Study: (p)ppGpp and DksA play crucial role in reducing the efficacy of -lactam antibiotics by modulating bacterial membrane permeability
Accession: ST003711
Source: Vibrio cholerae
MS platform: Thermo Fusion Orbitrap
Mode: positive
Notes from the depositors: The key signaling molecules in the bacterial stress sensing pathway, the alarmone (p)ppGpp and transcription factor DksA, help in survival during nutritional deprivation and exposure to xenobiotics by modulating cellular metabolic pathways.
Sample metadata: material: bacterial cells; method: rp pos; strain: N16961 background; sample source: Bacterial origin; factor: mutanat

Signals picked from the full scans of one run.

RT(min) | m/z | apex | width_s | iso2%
6.48 | 151.0754 | 6.7e3 | 83 | -
6.48 | 243.2319 | 4.8e3 | 71 | -
6.48 | 255.1955 | 4.7e3 | 50 | -
6.48 | 393.2977 | 3.8e3 | 23 | -
6.48 | 102.0093 | 3.7e3 | 25 | -
6.48 | 237.1853 | 3.3e3 | 14 | -
6.51 | 417.2344 | 2.2e4 | 7 | -
6.51 | 543.7932 | 1.6e4 | 7 | -
6.51 | 389.1702 | 1.0e4 | 25 | -
6.51 | 273.0946 | 6.0e3 | 7 | -
6.51 | 115.0389 | 3.9e3 | 35 | -
6.51 | 224.0670 | 3.8e3 | 19 | -
6.54 | 195.1226 | 5.6e3 | 23 | -
6.54 | 129.0545 | 5.1e3 | 12 | -
6.54 | 163.1118 | 5.1e3 | 9 | -
6.54 | 599.8309 | 4.8e3 | 9 | -
6.54 | 76.0395 | 4.1e3 | 43 | -
6.57 | 344.2280 | 3.5e4 | 7 | -
6.57 | 360.2131 | 3.5e4 | 9 | -
6.57 | 327.2014 | 3.0e4 | 7 | -
6.57 | 333.2028 | 1.0e4 | 7 | -
6.57 | 489.2559 | 6.7e3 | 7 | -
6.57 | 175.1113 | 4.7e3 | 44 | -
6.57 | 306.2429 | 4.4e3 | 27 | -
6.57 | 117.1023 | 4.2e3 | 27 | -
6.60 | 521.7802 | 2.7e4 | 7 | -
6.60 | 343.1495 | 1.1e4 | 7 | -
6.60 | 161.0960 | 5.1e3 | 51 | -
6.60 | 159.1380 | 4.9e3 | 32 | -
6.63 | 193.1435 | 3.2e4 | 537 | -
6.63 | 527.3248 | 1.5e4 | 9 | -
6.63 | 169.0859 | 1.0e4 | 80 | -
6.63 | 151.1482 | 5.6e3 | 154 | -
6.63 | 118.0945 | 4.7e3 | 16 | -
6.63 | 191.0679 | 4.3e3 | 12 | -
6.63 | 139.1393 | 3.9e3 | 19 | -
6.63 | 136.0757 | 3.7e3 | 14 | -
6.66 | 490.7561 | 2.4e4 | 5 | -
6.66 | 677.8417 | 2.4e4 | 9 | -
6.66 | 388.8359 | 1.8e4 | 19 | -
6.66 | 227.2006 | 1.5e4 | 519 | -
6.66 | 595.8247 | 1.1e4 | 11 | -
6.66 | 181.0711 | 6.9e3 | 275 | -
6.66 | 227.1642 | 5.2e3 | 39 | -
6.66 | 125.1326 | 5.0e3 | 73 | -
6.66 | 250.2013 | 4.1e3 | 19 | -
6.66 | 449.1218 | 3.9e3 | 30 | -
6.66 | 365.1056 | 3.5e3 | 28 | -
6.69 | 332.2181 | 3.7e4 | 9 | -
6.69 | 185.1536 | 2.0e4 | 344 | -
6.69 | 631.3299 | 1.5e4 | 7 | -
6.69 | 601.8306 | 1.1e4 | 7 | -
6.69 | 157.0859 | 9.1e3 | 277 | -
6.69 | 193.0836 | 8.0e3 | 14 | -
6.69 | 132.0656 | 8.0e3 | 302 | -
6.69 | 116.1071 | 5.8e3 | 55 | -
6.69 | 138.9894 | 4.1e3 | 23 | -
6.69 | 229.1798 | 3.8e3 | 14 | -
6.72 | 662.3179 | 2.8e4 | 7 | -
6.72 | 416.8947 | 1.1e4 | 9 | -
6.72 | 143.0704 | 1.1e4 | 51 | -
6.72 | 142.9488 | 5.1e3 | 21 | -
6.72 | 518.2823 | 4.4e3 | 7 | -
6.72 | 311.2557 | 4.3e3 | 30 | -
6.75 | 328.2232 | 3.4e4 | 7 | -
6.75 | 364.1866 | 1.3e4 | 11 | -
6.75 | 453.5860 | 1.3e4 | 11 | -
6.75 | 616.3303 | 1.1e4 | 7 | -
6.75 | 392.1845 | 1.0e4 | 14 | -
6.75 | 183.0628 | 6.9e3 | 9 | -
6.75 | 86.0966 | 5.6e3 | 7 | -
6.75 | 118.0500 | 5.0e3 | 78 | -
6.75 | 165.0523 | 4.3e3 | 21 | -
6.75 | 332.2796 | 3.8e3 | 19 | -
6.78 | 403.2553 | 2.6e4 | 5 | -
6.78 | 615.3100 | 2.5e4 | 9 | -
6.78 | 621.8418 | 2.2e4 | 11 | -
6.78 | 448.5764 | 1.8e4 | 30 | -
6.78 | 288.1918 | 1.4e4 | 9 | -
6.78 | 552.2710 | 1.2e4 | 5 | -
6.78 | 461.2430 | 1.0e4 | 11 | -
6.78 | 449.2448 | 6.1e3 | 32 | -
6.78 | 263.1390 | 5.5e3 | 19 | -
6.78 | 252.1887 | 5.3e3 | 11 | -
6.78 | 172.1413 | 4.9e3 | 41 | -
6.81 | 348.2135 | 1.5e4 | 12 | -
6.81 | 181.0406 | 7.0e3 | 11 | -
6.81 | 521.8167 | 5.4e3 | 7 | -
6.81 | 238.0789 | 4.9e3 | 50 | -
6.81 | 394.3469 | 4.6e3 | 59 | -
6.84 | 450.5557 | 3.9e4 | 11 | -
6.84 | 167.1067 | 1.5e4 | 64 | -
6.84 | 302.2075 | 1.4e4 | 12 | -
6.84 | 171.0993 | 1.3e4 | 12 | -
6.84 | 377.2242 | 9.2e3 | 7 | -
6.84 | 443.9086 | 9.1e3 | 7 | -
6.84 | 281.2476 | 4.6e3 | 44 | -
6.84 | 116.0166 | 4.5e3 | 73 | -
6.84 | 197.1154 | 4.4e3 | 43 | -
6.84 | 175.1115 | 4.3e3 | 11 | -
